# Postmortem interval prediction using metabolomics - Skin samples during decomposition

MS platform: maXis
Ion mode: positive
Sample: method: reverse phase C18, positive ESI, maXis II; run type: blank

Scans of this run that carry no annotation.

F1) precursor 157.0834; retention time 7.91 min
strong (>30%): 157.081
medium (5-30%): 133.975

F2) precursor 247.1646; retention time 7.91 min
strong (>30%): 124.084 247.163
medium (5-30%): 107.063 117.036 125.098 175.105 189.096 206.131 211.132 230.151
weak (<5%): 219.030

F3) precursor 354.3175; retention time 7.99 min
strong (>30%): 331.300 354.315
medium (5-30%): 95.019 99.067 147.085 313.288 314.299 331.195 332.307 349.318
weak (<5%): 93.038 131.071 131.091 295.271

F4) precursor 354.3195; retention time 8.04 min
strong (>30%): 331.303 332.301 354.315
medium (5-30%): 95.014 117.076 131.082 313.292 314.297 331.245 349.297
weak (<5%): 127.052 145.105 149.092 332.219

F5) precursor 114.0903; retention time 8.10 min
strong (>30%): 114.094
medium (5-30%): 98.201

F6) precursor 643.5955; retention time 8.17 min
strong (>30%): 121.015 391.310 643.594
medium (5-30%): 101.080 152.988 156.996 197.178 338.021 338.102 365.135 391.236 391.275 392.271 392.326

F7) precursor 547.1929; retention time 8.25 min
strong (>30%): 337.104
medium (5-30%): 233.066 249.156 337.018 338.070 338.108
weak (<5%): 267.167 280.172 331.316 339.103 365.096 487.355 527.157 531.388

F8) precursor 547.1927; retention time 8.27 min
strong (>30%): 337.106
medium (5-30%): 229.995 233.079 298.356 336.981 338.109 339.118 353.292 365.116 545.236
weak (<5%): 165.145 336.378 343.222 481.227

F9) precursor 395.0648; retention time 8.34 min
strong (>30%): 337.102
medium (5-30%): 195.136 217.085 226.114 279.252 337.052 338.065 338.113 352.362 377.308 393.131 393.310

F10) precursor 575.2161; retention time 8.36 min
strong (>30%): 261.106 337.103 365.138
medium (5-30%): 179.099 233.085 235.098 261.047 261.067 311.252 338.041 338.092 365.069 366.142 367.144

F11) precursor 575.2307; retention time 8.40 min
strong (>30%): 261.108 337.107 365.139
medium (5-30%): 156.955 234.079 234.986 237.066 261.063 262.109 337.062 366.148 402.228 537.217 572.410

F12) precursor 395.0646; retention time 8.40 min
strong (>30%): 337.104
medium (5-30%): 80.024 129.093 158.968 195.115 213.147 281.019 336.134 338.072 338.119 339.106 359.221 393.259 393.303

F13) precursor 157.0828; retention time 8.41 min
strong (>30%): 157.086
medium (5-30%): 157.038 157.350

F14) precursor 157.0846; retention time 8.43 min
strong (>30%): 157.083
medium (5-30%): 110.024

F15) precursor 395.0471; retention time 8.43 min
strong (>30%): 337.094 338.110
medium (5-30%): 200.949 203.055 257.089 282.045 285.066 321.277 337.040 337.251 338.073 338.341 377.322 393.308

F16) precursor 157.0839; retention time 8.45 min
strong (>30%): 145.620

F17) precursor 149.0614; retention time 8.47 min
strong (>30%): 149.061
medium (5-30%): 105.030 123.968

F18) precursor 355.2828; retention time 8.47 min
strong (>30%): 355.287
medium (5-30%): 99.110 177.089 217.090 222.037 223.052 307.311 313.306 352.334 353.196 353.267

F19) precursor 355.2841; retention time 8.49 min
strong (>30%): 355.282
medium (5-30%): 129.127 132.973 133.081 195.080 222.054 230.100 297.099 318.952 331.302 351.313 353.167 353.249 353.370

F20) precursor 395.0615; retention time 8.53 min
strong (>30%): 337.109
medium (5-30%): 80.949 223.097 235.093 336.966 337.197 337.378 338.107 339.130 340.660 377.323 393.279

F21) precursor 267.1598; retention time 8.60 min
strong (>30%): 138.031 162.889 169.084 191.178 209.096 231.098 251.183 251.207

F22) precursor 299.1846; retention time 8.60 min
strong (>30%): 299.182
medium (5-30%): 115.155 135.963 228.194 241.142 253.172 257.247 279.203 279.232

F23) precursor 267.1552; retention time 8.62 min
strong (>30%): 224.881 232.983 251.200

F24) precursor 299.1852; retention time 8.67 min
strong (>30%): 299.188
medium (5-30%): 107.086 109.102 167.143 168.088 184.891 245.231 252.243 259.132 259.873 263.214 266.150 280.210 283.185

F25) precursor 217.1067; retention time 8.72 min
strong (>30%): 217.104
medium (5-30%): 176.084

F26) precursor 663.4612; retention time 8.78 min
strong (>30%): 327.082 383.142 439.200 495.267 496.263 551.312 607.388 663.454
medium (5-30%): 337.106 365.141 440.205 553.342 607.278 608.391

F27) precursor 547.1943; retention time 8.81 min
strong (>30%): 233.078 337.065 337.108 338.114
medium (5-30%): 213.133 265.062 298.337 337.027 338.046 349.262 352.715 365.146 380.351 381.224

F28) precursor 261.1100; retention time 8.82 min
strong (>30%): 225.189 245.132 245.193

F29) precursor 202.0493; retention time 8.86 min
strong (>30%): 202.047
medium (5-30%): 182.037 184.161 185.133

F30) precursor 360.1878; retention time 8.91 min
strong (>30%): 163.046 163.075
medium (5-30%): 105.031 164.076 215.129 273.215 307.186 360.186
weak (<5%): 105.047 166.927 272.815 336.865
